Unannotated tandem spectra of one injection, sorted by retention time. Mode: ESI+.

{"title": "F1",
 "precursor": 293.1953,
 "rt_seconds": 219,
 "masses": [72.0820, 171.0711, 175.0678, 189.0816, 193.0764, 194.0871, 202.1295, 207.0912, 212.0968, 230.1075, 231.1124, 248.1176, 249.1201, 257.1169],
 "heights": [3000, 698, 656, 794, 845, 997, 969, 878, 2288, 10000, 1000, 8726, 1003, 1130]}

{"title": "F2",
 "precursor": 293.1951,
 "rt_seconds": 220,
 "masses": [72.0825, 175.0658, 189.0828, 193.1244, 194.0882, 202.1281, 207.0911, 211.1317, 212.0968, 230.1078, 231.1131, 248.1186, 249.1211, 257.1168],
 "heights": [3218, 731, 498, 549, 817, 683, 602, 672, 3066, 10000, 935, 7974, 974, 932]}

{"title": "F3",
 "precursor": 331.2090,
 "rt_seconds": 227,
 "masses": [145.0515, 149.0627, 202.1074, 329.1959, 331.2114],
 "heights": [604, 521, 764, 1434, 10000]}

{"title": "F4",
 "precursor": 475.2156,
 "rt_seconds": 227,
 "masses": [123.1171, 403.1950, 472.2585, 472.7602, 473.2630, 475.2129],
 "heights": [429, 526, 10000, 6875, 1816, 2118]}

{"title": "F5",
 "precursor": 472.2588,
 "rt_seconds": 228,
 "masses": [89.0608, 133.0889, 177.1147, 196.0882, 202.1097, 207.0555, 240.1054, 262.1257, 447.2389, 469.2511, 469.7484, 470.2522, 472.2588],
 "heights": [562, 610, 551, 241, 525, 211, 249, 281, 284, 1865, 814, 570, 10000]}

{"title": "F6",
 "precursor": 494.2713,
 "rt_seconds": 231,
 "masses": [89.0620, 123.1157, 133.0863, 144.0794, 166.0932, 177.1149, 385.0469, 491.2586, 491.7639, 492.2563, 494.2731],
 "heights": [659, 221, 560, 340, 210, 317, 500, 1754, 905, 449, 10000]}

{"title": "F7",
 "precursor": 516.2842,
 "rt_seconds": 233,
 "masses": [86.0990, 89.0613, 129.1050, 133.0855, 144.0780, 221.1362, 333.0643, 334.0686, 367.0408, 385.0514, 513.2758, 513.7825, 514.2779, 516.2849],
 "heights": [252, 665, 356, 819, 265, 249, 2073, 583, 432, 939, 1414, 825, 570, 10000]}

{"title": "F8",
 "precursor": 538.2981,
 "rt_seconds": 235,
 "masses": [89.0596, 133.0873, 144.0797, 145.0538, 177.1128, 535.2428, 535.2893, 535.7900, 536.2417, 536.2974, 538.2990],
 "heights": [448, 613, 224, 358, 431, 624, 792, 684, 264, 369, 10000]}

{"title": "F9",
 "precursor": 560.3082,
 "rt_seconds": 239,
 "masses": [86.0999, 110.0720, 120.0818, 133.0876, 144.0757, 177.1129, 226.1183, 557.7953, 560.3138],
 "heights": [1041, 1121, 729, 657, 583, 630, 517, 690, 10000]}

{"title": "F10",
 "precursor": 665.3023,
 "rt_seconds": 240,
 "masses": [84.0827, 102.0555, 104.0537, 110.0739, 120.0831, 129.1031, 130.0868, 136.0769, 622.0287, 623.0280, 661.8506, 662.3496, 663.2870, 665.3006],
 "heights": [249, 280, 613, 397, 693, 890, 277, 240, 2174, 336, 521, 659, 253, 10000]}

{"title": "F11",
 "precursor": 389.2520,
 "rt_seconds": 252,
 "masses": [102.0920, 123.1197, 202.1112, 370.8866, 387.1652, 389.2528],
 "heights": [489, 438, 355, 397, 364, 10000]}

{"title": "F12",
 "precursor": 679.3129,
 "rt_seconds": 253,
 "masses": [84.0826, 86.0977, 110.0721, 129.1022, 136.0782, 245.0971, 679.3152],
 "heights": [271, 220, 266, 734, 220, 261, 10000]}

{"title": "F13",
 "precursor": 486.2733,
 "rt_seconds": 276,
 "masses": [121.0529, 134.0594, 135.0648, 202.1075, 231.1122, 428.8517, 484.2567, 486.2742],
 "heights": [316, 353, 652, 445, 399, 403, 1575, 10000]}

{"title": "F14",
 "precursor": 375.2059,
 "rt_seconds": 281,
 "masses": [121.0531, 123.1223, 134.0585, 135.0667, 162.0953, 331.2164, 373.1910, 375.2054],
 "heights": [205, 163, 400, 737, 233, 195, 1537, 10000]}

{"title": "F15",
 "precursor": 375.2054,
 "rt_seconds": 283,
 "masses": [134.0592, 135.0668, 162.0871, 312.9223, 373.1912, 375.2060],
 "heights": [172, 781, 178, 160, 1594, 10000]}

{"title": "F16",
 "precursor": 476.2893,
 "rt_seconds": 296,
 "masses": [123.1182, 155.0736, 250.1783, 474.2737, 474.7534, 476.2902],
 "heights": [263, 260, 1368, 808, 248, 10000]}

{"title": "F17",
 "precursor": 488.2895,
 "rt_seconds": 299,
 "masses": [134.0623, 250.1777, 401.2232, 403.2326, 428.8499, 486.2758, 488.2890],
 "heights": [220, 217, 193, 263, 215, 1019, 10000]}

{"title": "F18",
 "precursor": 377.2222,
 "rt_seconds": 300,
 "masses": [313.2034, 329.1198, 331.2160, 375.2037, 377.2222],
 "heights": [192, 185, 216, 1091, 10000]}

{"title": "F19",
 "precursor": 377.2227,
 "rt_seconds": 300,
 "masses": [123.1179, 234.1807, 285.1380, 303.1490, 331.2163, 375.2087, 377.2215],
 "heights": [355, 219, 174, 250, 395, 1096, 10000]}

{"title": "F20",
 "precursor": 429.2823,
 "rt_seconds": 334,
 "masses": [133.0661, 135.0824, 429.2826],
 "heights": [6562, 465, 10000]}

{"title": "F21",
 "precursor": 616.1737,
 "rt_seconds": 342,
 "masses": [119.0850, 393.9706, 413.9781, 437.1936, 455.9865, 475.9975, 477.9929, 540.0045, 557.1633, 558.0187, 558.1700, 559.1735, 614.1840, 616.1783],
 "heights": [251, 273, 422, 1022, 305, 355, 491, 1210, 1969, 632, 1066, 434, 1042, 10000]}

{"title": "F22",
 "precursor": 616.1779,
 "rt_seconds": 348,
 "masses": [393.9745, 437.1925, 455.9935, 475.9925, 477.9877, 498.1444, 540.0094, 555.1724, 557.1652, 558.0202, 558.1693, 559.1723, 614.1791, 616.1777],
 "heights": [138, 141, 191, 214, 383, 166, 547, 143, 3386, 221, 1101, 222, 744, 10000]}

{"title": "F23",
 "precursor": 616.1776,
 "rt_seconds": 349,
 "masses": [351.9599, 393.9741, 455.9890, 475.9920, 477.9901, 498.1539, 540.0046, 555.1646, 557.1645, 558.0164, 558.1702, 559.1674, 614.1835, 616.1778],
 "heights": [151, 174, 299, 179, 447, 140, 804, 233, 3298, 375, 1356, 388, 904, 10000]}

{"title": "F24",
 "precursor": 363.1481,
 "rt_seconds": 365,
 "masses": [299.1566, 317.1467, 335.1533, 336.1598, 353.1649, 354.1667],
 "heights": [401, 1199, 8608, 1121, 10000, 1410]}

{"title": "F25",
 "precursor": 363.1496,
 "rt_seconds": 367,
 "masses": [281.1458, 299.1566, 317.1447, 327.1850, 335.1542, 336.1551, 337.1601, 353.1642, 354.1683],
 "heights": [789, 441, 1498, 453, 8579, 1433, 453, 10000, 2008]}

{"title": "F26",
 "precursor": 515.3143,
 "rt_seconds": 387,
 "masses": [104.1083, 146.9832, 313.2736, 314.2756, 459.2492, 460.2523, 478.3297],
 "heights": [3582, 2095, 1847, 424, 10000, 1765, 433]}

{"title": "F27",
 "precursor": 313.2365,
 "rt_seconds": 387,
 "masses": [138.5301, 157.5378, 166.5437, 184.0740, 313.2367],
 "heights": [584, 603, 1041, 918, 10000]}

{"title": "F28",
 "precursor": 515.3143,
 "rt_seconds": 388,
 "masses": [86.0977, 104.1080, 146.9830, 313.2750, 459.2496, 460.2513, 478.3285],
 "heights": [476, 3398, 1431, 1848, 10000, 1537, 408]}

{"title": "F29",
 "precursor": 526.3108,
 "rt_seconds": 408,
 "masses": [95.0851, 105.0717, 184.0741, 285.2824, 339.2904, 341.3073, 342.3112, 471.2874, 523.2766, 523.3331],
 "heights": [616, 497, 629, 694, 1448, 10000, 1748, 1262, 598, 479]}

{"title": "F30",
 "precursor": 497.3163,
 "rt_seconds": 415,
 "masses": [184.0737, 495.2971, 497.3143],
 "heights": [1442, 3076, 10000]}

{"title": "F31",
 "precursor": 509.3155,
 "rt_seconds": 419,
 "masses": [339.2850, 507.2440, 507.3007, 509.3154],
 "heights": [162, 233, 1780, 10000]}

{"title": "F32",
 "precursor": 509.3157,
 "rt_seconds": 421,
 "masses": [134.0576, 184.0743, 339.2976, 367.3189, 507.3029, 509.3155],
 "heights": [223, 275, 340, 230, 2664, 10000]}

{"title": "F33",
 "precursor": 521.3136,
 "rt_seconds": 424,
 "masses": [86.0982, 104.1081, 125.0010, 184.0749, 341.3062, 506.3604],
 "heights": [430, 2480, 567, 10000, 601, 562]}

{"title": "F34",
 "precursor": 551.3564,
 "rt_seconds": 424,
 "masses": [104.1080, 184.0753, 208.0004, 341.3072, 342.3143, 367.3316, 461.2647, 462.2671, 488.2832, 489.2871, 548.2962, 548.3611, 549.3094, 551.3581],
 "heights": [788, 2244, 407, 1206, 290, 266, 1313, 1007, 536, 916, 445, 428, 381, 10000]}

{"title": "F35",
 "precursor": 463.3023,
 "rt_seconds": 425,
 "masses": [86.0972, 155.0087, 433.1924, 463.3025],
 "heights": [408, 361, 611, 10000]}

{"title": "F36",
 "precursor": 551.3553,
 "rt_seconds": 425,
 "masses": [104.1091, 184.0744, 195.0026, 207.9964, 341.3076, 343.3097, 461.2645, 462.2688, 488.2780, 489.2827, 548.2909, 548.3654, 549.2984, 551.3577],
 "heights": [500, 2837, 327, 614, 1091, 533, 1393, 536, 309, 1532, 423, 316, 360, 10000]}

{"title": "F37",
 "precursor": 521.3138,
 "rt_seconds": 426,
 "masses": [86.0981, 104.1080, 125.0013, 184.0747, 341.3077, 506.3612],
 "heights": [418, 2467, 531, 10000, 599, 457]}

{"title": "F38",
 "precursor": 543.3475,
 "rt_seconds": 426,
 "masses": [86.0980, 104.1083, 146.9831, 341.3061, 487.2800, 488.2819],
 "heights": [424, 3127, 1746, 2117, 10000, 1521]}

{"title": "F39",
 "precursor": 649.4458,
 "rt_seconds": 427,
 "masses": [184.0745, 646.4058, 647.4048, 649.4512],
 "heights": [2974, 136, 133, 10000]}

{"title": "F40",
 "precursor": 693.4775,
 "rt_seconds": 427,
 "masses": [86.0978, 184.0747, 311.2982, 341.2990, 511.3671, 549.4833, 550.4964, 693.4767],
 "heights": [316, 3491, 1655, 255, 300, 277, 274, 10000]}

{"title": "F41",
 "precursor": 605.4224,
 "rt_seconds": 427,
 "masses": [86.0971, 104.1078, 155.0093, 184.0743, 185.0810, 311.2906, 341.3087, 342.3113, 343.3156, 477.2273, 487.2823, 546.3504, 605.4236],
 "heights": [128, 88, 98, 2080, 106, 105, 147, 367, 100, 92, 184, 92, 10000]}

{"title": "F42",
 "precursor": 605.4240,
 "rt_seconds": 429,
 "masses": [86.0981, 125.0002, 184.0749, 185.0774, 341.3061, 342.3106, 477.2315, 605.4247],
 "heights": [92, 180, 1724, 140, 178, 283, 134, 10000]}

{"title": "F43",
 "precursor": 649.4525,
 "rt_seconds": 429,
 "masses": [125.0050, 184.0749, 185.0778, 393.2297, 511.3718, 646.4158, 649.4496],
 "heights": [232, 3345, 301, 149, 282, 228, 10000]}

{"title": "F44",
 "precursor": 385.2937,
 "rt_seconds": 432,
 "masses": [131.0888, 143.0888, 283.2624, 369.2130, 385.2943],
 "heights": [429, 389, 403, 615, 10000]}

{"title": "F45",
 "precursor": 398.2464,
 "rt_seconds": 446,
 "masses": [184.0751, 396.2305, 398.2469],
 "heights": [373, 671, 10000]}

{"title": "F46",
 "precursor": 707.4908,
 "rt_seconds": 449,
 "masses": [125.0006, 184.0752, 185.0772, 311.2984, 398.2429, 707.4919],
 "heights": [134, 1783, 255, 148, 223, 10000]}

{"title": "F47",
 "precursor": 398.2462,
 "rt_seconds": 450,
 "masses": [133.9718, 252.1362, 396.2274, 398.2461],
 "heights": [87, 87, 100, 10000]}

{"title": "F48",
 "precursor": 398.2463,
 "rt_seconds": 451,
 "masses": [86.0968, 184.0735, 311.1965, 396.2287, 398.2468],
 "heights": [96, 152, 83, 152, 10000]}

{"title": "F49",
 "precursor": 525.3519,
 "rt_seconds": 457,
 "masses": [89.0600, 104.1066, 117.0922, 133.0881, 184.0757, 327.2002, 331.2130, 341.3073, 523.3280, 525.3517],
 "heights": [302, 266, 235, 434, 459, 230, 249, 528, 365, 10000]}

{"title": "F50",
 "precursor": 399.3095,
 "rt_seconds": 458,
 "masses": [115.9644, 117.9608, 119.0869, 131.0859, 175.0189, 184.0726, 283.2632, 311.2976, 379.3127, 399.3096],
 "heights": [137, 112, 101, 126, 157, 104, 104, 355, 114, 10000]}

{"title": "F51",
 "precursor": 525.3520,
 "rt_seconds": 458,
 "masses": [104.1099, 184.0755, 341.3065, 342.3135, 447.2998, 523.3256, 525.3528],
 "heights": [280, 764, 562, 245, 306, 332, 10000]}

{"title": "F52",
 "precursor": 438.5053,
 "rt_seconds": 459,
 "masses": [184.0746, 438.5046],
 "heights": [835, 10000]}

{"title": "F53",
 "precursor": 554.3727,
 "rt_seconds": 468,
 "masses": [184.0750, 299.1962, 340.3269, 369.3341, 425.8163, 426.3220, 426.8225, 551.3511, 554.3733],
 "heights": [953, 998, 396, 294, 270, 895, 489, 263, 10000]}

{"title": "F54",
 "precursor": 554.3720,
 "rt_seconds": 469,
 "masses": [184.0757, 299.1967, 417.3132, 426.3202, 447.2876, 505.3386, 551.3624, 554.3744],
 "heights": [563, 286, 248, 227, 227, 145, 147, 10000]}

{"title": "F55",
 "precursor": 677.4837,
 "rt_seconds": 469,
 "masses": [184.0741, 311.3000, 497.3906, 675.4351, 677.4827],
 "heights": [1211, 166, 129, 163, 10000]}

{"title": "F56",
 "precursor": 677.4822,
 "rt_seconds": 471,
 "masses": [184.0754, 311.2941, 677.4824],
 "heights": [2328, 277, 10000]}

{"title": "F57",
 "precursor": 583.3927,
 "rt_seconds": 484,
 "masses": [184.0747, 389.2587, 447.2927, 505.3395, 519.2657, 583.3958],
 "heights": [240, 131, 157, 105, 314, 10000]}

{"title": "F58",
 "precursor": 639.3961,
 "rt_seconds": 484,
 "masses": [184.0754, 637.3779, 639.3937],
 "heights": [321, 1096, 10000]}

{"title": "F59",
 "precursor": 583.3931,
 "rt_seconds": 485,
 "masses": [184.0729, 313.2059, 447.2923, 581.3641, 583.3929],
 "heights": [129, 69, 82, 122, 10000]}

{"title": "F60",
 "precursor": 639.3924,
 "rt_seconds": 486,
 "masses": [184.0742, 637.3753, 639.3937],
 "heights": [643, 955, 10000]}

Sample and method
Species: Mus musculus
Acquired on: impact
Preparation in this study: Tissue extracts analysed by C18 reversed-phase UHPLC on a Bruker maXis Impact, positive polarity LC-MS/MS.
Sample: treatment: Trichomonas colonization; method: C18 RP-UHPLC positive maXis Impact; material: cervix
